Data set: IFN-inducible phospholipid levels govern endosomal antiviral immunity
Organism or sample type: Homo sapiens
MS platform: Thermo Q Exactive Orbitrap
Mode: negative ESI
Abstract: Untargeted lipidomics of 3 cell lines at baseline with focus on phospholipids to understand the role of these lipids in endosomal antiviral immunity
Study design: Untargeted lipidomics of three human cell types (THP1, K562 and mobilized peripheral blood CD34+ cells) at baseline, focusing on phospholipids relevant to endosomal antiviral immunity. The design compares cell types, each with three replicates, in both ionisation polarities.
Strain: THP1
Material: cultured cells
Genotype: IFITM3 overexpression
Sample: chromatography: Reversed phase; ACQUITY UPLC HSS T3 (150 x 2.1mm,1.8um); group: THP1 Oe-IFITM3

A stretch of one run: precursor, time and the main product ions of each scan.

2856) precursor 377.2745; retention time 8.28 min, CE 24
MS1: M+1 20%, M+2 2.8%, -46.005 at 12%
95.8653:77 103.8660:84 269.9762:100 309.0715:95

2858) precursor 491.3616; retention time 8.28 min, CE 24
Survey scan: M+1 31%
50.5050:67 59.1655:79 62.7078:70 85.8225:74 148.8251:77 152.8963:82 154.7514:78 157.4985:77 199.4758:80 310.9437:100

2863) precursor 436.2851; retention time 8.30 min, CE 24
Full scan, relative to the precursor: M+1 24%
59.0125:4 61.0254:3 74.9155:3 78.9579:10 92.0747:5 95.8976:4 116.0276:4 140.0111:11 152.9944:7 196.0377:34 239.2381:7 436.2848:100

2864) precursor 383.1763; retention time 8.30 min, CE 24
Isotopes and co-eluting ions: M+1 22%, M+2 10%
59.0125:100 125.2268:10 147.3051:10 323.1545:31 324.1572:15

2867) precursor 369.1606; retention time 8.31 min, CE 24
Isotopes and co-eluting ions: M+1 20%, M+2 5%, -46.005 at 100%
69.0985:71 97.0343:83 127.9390:91 178.0670:93 311.1686:100

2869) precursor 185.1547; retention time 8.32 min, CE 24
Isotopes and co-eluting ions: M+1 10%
70.0890:9 92.0730:11 94.8964:9 100.9330:8 115.9199:24 116.9276:10 129.8822:11 185.1545:100

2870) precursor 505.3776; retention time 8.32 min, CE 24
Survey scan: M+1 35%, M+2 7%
50.0495:14 59.0125:100 77.9271:14 101.9689:17 413.1897:18

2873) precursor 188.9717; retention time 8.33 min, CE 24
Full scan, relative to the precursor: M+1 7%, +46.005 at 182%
59.0125:19 61.9870:18 66.9403:15 79.9384:19 80.9193:14 121.0283:16 125.0967:28 138.0437:14 159.0148:25 160.9763:100

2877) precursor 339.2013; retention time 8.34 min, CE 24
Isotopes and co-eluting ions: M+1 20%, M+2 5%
62.9853:1 74.0600:1 108.1072:1 183.0129:2 279.2335:1 339.2008:100

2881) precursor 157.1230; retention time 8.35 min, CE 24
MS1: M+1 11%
57.9742:7 59.0124:8 89.0230:4 98.9382:6 99.9245:4 100.9327:26 113.0962:7 113.9252:23 115.9197:100 139.0758:3 157.1228:74

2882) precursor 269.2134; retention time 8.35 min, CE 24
59.0125:65 61.9870:11 135.1088:10 237.8720:14 269.2137:100

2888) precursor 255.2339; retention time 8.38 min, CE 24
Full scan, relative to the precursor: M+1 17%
253.2183:3 255.2336:100

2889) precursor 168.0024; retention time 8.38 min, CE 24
61.9870:65 63.9761:13 83.0239:100 107.8793:17 124.0395:15 125.0962:25

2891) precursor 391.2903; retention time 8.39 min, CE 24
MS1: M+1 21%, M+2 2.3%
59.0125:100

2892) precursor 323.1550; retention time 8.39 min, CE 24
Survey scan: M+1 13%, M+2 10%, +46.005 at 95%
60.9294:15 64.0749:11 92.0749:24 102.1225:15 115.0012:15 191.0562:24 219.0591:16 323.1540:100

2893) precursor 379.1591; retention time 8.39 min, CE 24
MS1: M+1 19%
51.0152:25 90.9776:28 116.9278:42 217.9944:39 311.1693:100

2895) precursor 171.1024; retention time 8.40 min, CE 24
59.0124:9 61.9870:13 127.0745:8 127.1119:28 154.9466:9 171.1022:100

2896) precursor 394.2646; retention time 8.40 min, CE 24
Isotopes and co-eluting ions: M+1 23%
59.0125:100 61.9869:22 78.0108:7 155.8485:7 311.1702:18 325.1855:13

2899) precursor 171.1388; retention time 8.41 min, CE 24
59.0125:8 61.9869:17 89.0229:14 113.0210:10 127.1116:27 144.9979:8 150.0938:8 154.9468:15 168.9887:10 171.1385:100

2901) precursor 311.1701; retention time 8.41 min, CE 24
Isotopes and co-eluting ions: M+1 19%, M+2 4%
68.0227:1 128.9621:1 183.0129:2 311.1696:100

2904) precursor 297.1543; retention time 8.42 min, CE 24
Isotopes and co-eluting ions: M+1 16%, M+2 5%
183.0114:3 269.7496:2 297.1537:100

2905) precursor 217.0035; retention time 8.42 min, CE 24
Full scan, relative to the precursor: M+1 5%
59.0126:100 61.9870:27 162.1884:10 171.8848:27 174.9920:54 215.0100:25 217.0033:45

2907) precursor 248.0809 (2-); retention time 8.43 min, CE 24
51.1007:13 56.1855:12 62.7936:12 70.8843:12 71.8681:10 86.0339:13 110.1445:13 153.1439:13 154.7177:14 164.1089:13 248.0803:100 309.1006:17 311.6520:17

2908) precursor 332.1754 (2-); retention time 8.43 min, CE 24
50.2752:13 60.4767:14 75.6328:14 118.5997:16 175.9681:17 203.5398:16 209.6015:15 238.6476:17 314.3910:17 330.2530:100 332.1738:82 579.3553:18 631.5357:21

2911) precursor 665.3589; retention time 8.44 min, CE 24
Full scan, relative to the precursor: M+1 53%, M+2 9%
188.8496:30 485.1669:30 583.8153:39 665.3580:100

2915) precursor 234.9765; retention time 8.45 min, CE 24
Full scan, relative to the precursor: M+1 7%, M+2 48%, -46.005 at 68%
59.0125:100 96.9328:3 111.0572:3 112.0008:3 191.9842:9 207.0407:4 207.9522:6 233.1542:4

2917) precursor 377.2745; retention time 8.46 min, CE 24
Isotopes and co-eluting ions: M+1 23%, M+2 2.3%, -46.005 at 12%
62.9095:85 94.0586:90 288.9182:94 352.3231:100

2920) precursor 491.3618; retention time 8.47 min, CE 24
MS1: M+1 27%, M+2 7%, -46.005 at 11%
58.9349:85 89.0229:100 105.0210:99 120.8842:88 172.1293:99 239.0272:87 358.8868:91 359.8839:99 448.7850:100

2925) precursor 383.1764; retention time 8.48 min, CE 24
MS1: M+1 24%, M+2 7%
59.0125:100 80.9296:11 83.0961:10 323.1540:36

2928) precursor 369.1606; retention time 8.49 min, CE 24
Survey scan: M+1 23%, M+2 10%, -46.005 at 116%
57.8890:64 111.8672:78 176.1431:94 218.8185:97 277.8739:100
